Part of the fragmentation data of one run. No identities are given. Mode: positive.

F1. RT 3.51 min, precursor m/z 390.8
strong (>30%): 148.8 166.6 278.6
medium (5-30%): 112.6 260.3 278.0
weak (<5%): 162.8 165.5 180.6 259.2

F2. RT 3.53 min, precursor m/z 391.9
strong (>30%): 148.9 260.3 278.6
medium (5-30%): 166.7
weak (<5%): 112.5 162.9 258.6 277.7 279.6

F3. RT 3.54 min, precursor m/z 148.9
strong (>30%): 148.8
medium (5-30%): 85.6 116.6 134.3
weak (<5%): 72.8 101.6 102.9 104.9 107.1 130.7 132.8

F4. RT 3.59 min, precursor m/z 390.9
strong (>30%): 148.8 166.6 260.4 278.6
medium (5-30%): 112.4
weak (<5%): 162.9 180.6 259.3

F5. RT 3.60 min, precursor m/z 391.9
strong (>30%): 148.9 166.6 260.3 278.7
medium (5-30%): 112.6 278.1
weak (<5%): 162.7 180.5 258.6

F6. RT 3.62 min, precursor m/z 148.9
strong (>30%): 148.8
medium (5-30%): 85.8
weak (<5%): 72.8 100.4 116.6 130.3 131.9 133.0 134.5

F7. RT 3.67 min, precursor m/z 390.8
strong (>30%): 148.9 166.6 278.6
medium (5-30%): 259.5 260.4
weak (<5%): 112.5 162.9 180.6

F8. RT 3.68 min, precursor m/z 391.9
strong (>30%): 148.9 166.6 260.5 278.6
medium (5-30%): 259.8
weak (<5%): 112.5 149.8 180.6 257.9 261.5 279.7

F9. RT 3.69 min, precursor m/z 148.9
strong (>30%): 148.8
medium (5-30%): 85.7 116.5 134.2
weak (<5%): 72.9 84.7 100.6 103.9 106.4 120.8

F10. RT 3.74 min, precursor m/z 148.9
strong (>30%): 148.8
medium (5-30%): 104.8 116.5
weak (<5%): 72.5 85.7 99.8 101.1 102.5 120.7 121.8 132.7 134.5 144.7

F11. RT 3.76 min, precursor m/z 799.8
strong (>30%): 502.2 556.1 636.7 753.9 799.6
medium (5-30%): 321.8 323.4 752.9 763.2

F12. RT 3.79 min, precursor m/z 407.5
strong (>30%): 293.1 349.0 371.1 375.2 389.2 407.1
medium (5-30%): 121.0 148.8 165.1 260.1 276.8 278.5 360.1 362.4 363.4 371.7 390.9

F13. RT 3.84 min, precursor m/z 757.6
strong (>30%): 298.4 358.4 463.2 502.8 757.5
medium (5-30%): 222.9 255.1 297.1 312.4 344.7 372.1 381.3 428.7 482.0 652.9 695.2 719.2 739.1

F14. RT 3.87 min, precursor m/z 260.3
strong (>30%): 242.5
medium (5-30%): 182.8 184.5 223.8 224.6 232.0 232.8
weak (<5%): 113.7 195.6

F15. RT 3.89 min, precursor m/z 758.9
strong (>30%): 298.4 299.4 428.7 429.7 502.7
medium (5-30%): 266.7 280.6 282.3 312.4 354.7 357.4 358.3 359.5 370.9 373.3 414.8 446.2 460.6 503.7 518.6 740.3 758.7

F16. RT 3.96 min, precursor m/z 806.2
strong (>30%): 397.8 414.2 415.0 806.1
medium (5-30%): 439.0 498.2 640.8 771.4 774.0
weak (<5%): 412.7

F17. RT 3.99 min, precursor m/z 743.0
strong (>30%): 471.7 531.8 696.3 743.1
medium (5-30%): 229.7 319.0 351.8 437.0 440.9 591.4 627.6 724.9

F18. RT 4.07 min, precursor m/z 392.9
strong (>30%): 148.8 149.9 166.7 260.7 261.5 278.8 279.7
medium (5-30%): 112.8 167.7 168.6 258.4 259.9 280.6
weak (<5%): 111.2 151.0 259.3 262.4 346.2 390.3

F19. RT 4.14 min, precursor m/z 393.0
strong (>30%): 148.8 149.9 260.5 261.4 279.7 280.6
medium (5-30%): 113.6 150.9 166.7 167.6 168.5 259.4 262.6 278.6 391.2 392.6
weak (<5%): 112.8 162.8 180.5 181.8 360.6 374.8

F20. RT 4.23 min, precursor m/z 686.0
strong (>30%): 428.7 429.8 430.8 685.9
medium (5-30%): 225.4 266.8 268.9 285.7 294.8 299.1 354.8 356.7 358.1 359.2 360.4 446.7 461.9 462.5 668.8
weak (<5%): 284.5 370.7 684.1

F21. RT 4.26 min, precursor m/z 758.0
strong (>30%): 298.5 428.7 502.6
medium (5-30%): 267.0 280.8 282.5 296.3 297.6 312.4 354.9 358.3 414.9 757.9
weak (<5%): 238.5 300.3 325.2 341.7 356.3 372.5 444.7 518.5 680.6

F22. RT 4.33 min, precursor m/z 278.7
strong (>30%): 148.8 166.6 204.6
medium (5-30%): 151.7 232.5 233.5 259.9 260.5 278.9
weak (<5%): 168.7

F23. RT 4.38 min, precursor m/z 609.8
strong (>30%): 354.7 610.0
medium (5-30%): 238.6 268.8 284.5 298.5 370.5 372.2 385.4 386.3
weak (<5%): 234.0 252.9 379.6 519.9 576.9

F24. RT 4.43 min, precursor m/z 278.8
strong (>30%): 166.0 166.7 204.5 278.9
medium (5-30%): 148.7 149.4 150.7 160.9 162.8 192.8 203.7 222.8 236.5 237.9 255.9
weak (<5%): 135.8 140.7 261.7

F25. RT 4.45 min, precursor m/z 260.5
strong (>30%): 242.5 260.8
medium (5-30%): 137.8 168.3 178.9 216.5 224.7 227.3 246.2
weak (<5%): 130.2 156.7 180.9 184.6 214.4 223.7

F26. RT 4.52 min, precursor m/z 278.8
strong (>30%): 148.8 166.6 204.5
medium (5-30%): 188.5 203.6 222.4 236.6 249.3 260.2 260.8 278.9
weak (<5%): 165.4 180.6 246.5 259.4 276.5

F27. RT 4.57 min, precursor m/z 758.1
strong (>30%): 298.4 428.8 502.7
medium (5-30%): 280.8 282.5 296.7 297.4 354.9 357.8 358.5 372.2 684.2 740.5 757.9
weak (<5%): 238.3 267.0 312.6 414.4 493.1 534.3 562.5 724.9

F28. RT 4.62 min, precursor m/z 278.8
strong (>30%): 148.8 204.5
medium (5-30%): 146.8 166.6 200.9 203.2 246.8 279.0
weak (<5%): 141.7 145.0 162.8 202.3 213.4 221.8 240.7 278.4

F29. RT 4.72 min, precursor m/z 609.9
strong (>30%): 354.7 609.8
medium (5-30%): 238.4 284.6 298.5 370.3 371.1 372.1 386.5 501.8 529.0 591.8 593.5
weak (<5%): 206.6 237.6 261.4 444.8 576.5 592.5

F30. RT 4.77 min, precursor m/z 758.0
strong (>30%): 298.4 428.7 502.8
medium (5-30%): 280.8 312.6 358.0 358.6 414.5 502.2 645.8 740.5 758.0
weak (<5%): 248.8 267.0 282.6 297.4 343.1 354.7 356.3 445.8 674.0 711.5

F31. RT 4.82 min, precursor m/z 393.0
strong (>30%): 148.9 149.9 260.3 261.3 278.6 279.7
medium (5-30%): 150.9 166.7 167.6 168.7 280.6
weak (<5%): 111.9 163.9 251.8 258.9 262.5 277.0 375.3

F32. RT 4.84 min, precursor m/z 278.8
strong (>30%): 148.9 166.6 204.5
medium (5-30%): 146.9 202.7 246.9 249.6 260.6 264.6 270.4 278.8
weak (<5%): 250.8 261.7 276.4

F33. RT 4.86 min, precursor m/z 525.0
strong (>30%): 435.7 508.5 525.0
medium (5-30%): 203.1 214.1 243.8 258.0 281.9 302.1 375.6 376.5 397.3 409.2 411.4 475.2 492.9

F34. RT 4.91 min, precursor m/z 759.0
strong (>30%): 298.5 428.8 502.7 503.7
medium (5-30%): 280.9 282.5 297.2 299.5 312.5 358.6 359.5 429.8 740.6 758.8
weak (<5%): 266.8 281.8 313.4 354.8 460.5 696.0 739.4 741.3

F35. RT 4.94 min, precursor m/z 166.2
strong (>30%): 119.8 165.8
medium (5-30%): 148.7
weak (<5%): 103.9 108.6 120.8 149.7

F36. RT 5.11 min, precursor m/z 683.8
strong (>30%): 428.7
medium (5-30%): 354.8 358.4 683.8
weak (<5%): 298.5 357.7 372.5 444.8 459.8 460.5 488.8

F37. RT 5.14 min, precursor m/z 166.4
strong (>30%): 119.8 120.8 148.9
medium (5-30%): 108.0 134.6 138.9 148.3 152.6
weak (<5%): 104.9

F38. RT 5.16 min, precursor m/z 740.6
strong (>30%): 581.9 585.0 607.7 610.9 624.5 693.8 723.1
medium (5-30%): 641.7 649.5 710.2

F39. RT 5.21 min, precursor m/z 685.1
strong (>30%): 428.7 429.7
medium (5-30%): 266.8 354.8 355.9 358.5 359.5 444.5 461.3 666.4 684.8
weak (<5%): 239.4 284.5 372.3 386.0 445.9 460.2 541.5 667.9 678.0

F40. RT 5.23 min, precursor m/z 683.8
strong (>30%): 428.7
medium (5-30%): 284.3 354.8 358.3 683.9
weak (<5%): 266.6 269.1 325.1 326.6 352.4 356.1 357.1 372.7 458.4 460.2 598.3

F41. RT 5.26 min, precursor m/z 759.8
strong (>30%): 298.5 299.5 429.8 502.8 503.7
medium (5-30%): 280.9 282.0 297.7 300.4 312.6 354.9 358.4 359.5 360.5 369.9 428.8 430.8 504.8 741.6
weak (<5%): 282.6 284.6 313.3

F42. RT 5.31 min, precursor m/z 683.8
strong (>30%): 428.8
medium (5-30%): 354.7 358.5 372.5 683.9
weak (<5%): 224.1 226.8 284.5 324.9 386.2 392.2 442.0 460.6

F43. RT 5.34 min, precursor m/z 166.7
strong (>30%): 148.7 166.8
medium (5-30%): 96.8 106.2 119.7 120.9 134.6 138.7 152.5 165.1
weak (<5%): 123.0 149.6 162.8

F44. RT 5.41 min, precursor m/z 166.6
strong (>30%): 148.8 166.8
medium (5-30%): 70.7 104.5 119.8 123.7 124.7 152.5
weak (<5%): 137.0 162.9

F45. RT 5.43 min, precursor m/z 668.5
strong (>30%): 563.9 603.4 668.1
medium (5-30%): 439.5 605.1 632.0
weak (<5%): 650.3

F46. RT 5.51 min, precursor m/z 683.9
strong (>30%): 428.7
medium (5-30%): 354.7 358.4 372.5 683.8
weak (<5%): 298.6 340.8 357.5 386.3 428.0 444.7

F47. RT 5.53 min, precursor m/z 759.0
strong (>30%): 298.4 299.5 428.8 502.7 503.8
medium (5-30%): 280.8 282.1 312.6 329.9 354.8 358.3 359.2 429.8 501.9 740.7 741.8 758.8
weak (<5%): 266.7 284.6 313.3 414.7 415.6

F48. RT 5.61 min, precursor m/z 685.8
strong (>30%): 428.8 429.7 430.7
medium (5-30%): 354.7 355.7 358.1 359.0 359.7 360.4 446.7 448.2 461.4 667.3 686.0
weak (<5%): 295.7 356.9 371.8 373.1 522.8 570.1 651.7 669.7

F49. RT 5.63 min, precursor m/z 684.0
strong (>30%): 428.7 683.8
medium (5-30%): 354.7 358.6
weak (<5%): 298.7 357.9 444.3 460.4 666.6

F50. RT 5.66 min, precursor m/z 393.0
strong (>30%): 148.9 149.9 166.6 260.5 261.4 278.7 279.7
medium (5-30%): 112.2 113.5 150.8 167.6 168.6 259.0 262.5 280.6
weak (<5%): 257.4 259.6 278.0 330.9 335.0 374.7 378.4

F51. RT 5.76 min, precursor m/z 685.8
strong (>30%): 428.7 429.7 430.8
medium (5-30%): 354.8 355.7 358.4 359.8 386.9 460.2 651.7 667.4 685.8
weak (<5%): 356.9 445.8 461.3 462.4 500.6 504.9 641.1

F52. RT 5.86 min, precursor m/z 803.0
strong (>30%): 420.0 504.6 615.2 656.5 780.0 781.7 784.8 803.0
medium (5-30%): 413.3 690.5 739.9 758.9 782.5

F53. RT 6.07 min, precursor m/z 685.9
strong (>30%): 428.7 429.7 430.8 685.8
medium (5-30%): 294.4 354.7 355.9 358.5 359.4 360.6 371.7 386.2 444.8 667.3 683.8
weak (<5%): 299.7 388.2 460.4 461.5 511.4

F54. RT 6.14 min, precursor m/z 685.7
strong (>30%): 428.8 429.7
medium (5-30%): 354.8 355.7 358.0 358.6 359.4 360.4 430.7 447.7 460.8 667.8
weak (<5%): 342.0 356.8 372.1 427.9 444.4 445.8 462.5 653.2 666.6 685.8

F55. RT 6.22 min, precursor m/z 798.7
strong (>30%): 527.9 588.8 700.5 760.9
medium (5-30%): 479.2 587.0 651.7 671.5 767.7 779.0
weak (<5%): 555.1

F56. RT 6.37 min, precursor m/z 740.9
strong (>30%): 649.8 724.2 725.7 730.8 733.2 741.3
medium (5-30%): 653.9 723.2

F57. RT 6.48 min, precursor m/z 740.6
strong (>30%): 544.8 607.8 694.0 697.0 722.2
medium (5-30%): 301.0 512.1 564.3 582.1 591.0 722.9 724.2

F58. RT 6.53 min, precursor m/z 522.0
strong (>30%): 409.6 521.9
medium (5-30%): 288.0 297.4 350.8 377.7 390.8 395.1 395.7
weak (<5%): 289.3 333.2 351.5 406.5 408.5 463.0 503.1 504.3 505.1 520.5

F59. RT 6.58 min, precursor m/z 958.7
strong (>30%): 734.2 762.9 813.0 823.7 853.2 915.1 957.1
medium (5-30%): 497.0 590.8 668.9 827.2 938.7 941.3

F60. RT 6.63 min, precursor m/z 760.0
strong (>30%): 298.5 299.5 300.5 429.0 502.8 503.7 504.7 759.9
medium (5-30%): 280.9 282.6 284.6 297.8 312.6 355.1 355.8 356.9 358.5 359.7 360.6 429.8 430.7 741.7

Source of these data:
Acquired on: LCQ Advantage
Treatment: untreated
Run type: medium control
Dataset: Biofilm inhibitor taurolithocholic acid alters colony morphology, specialized metabolism, and virulence of Pseudomonas aeruginosa
Tags: Bile acids, biofilms, taurolithocholic acid
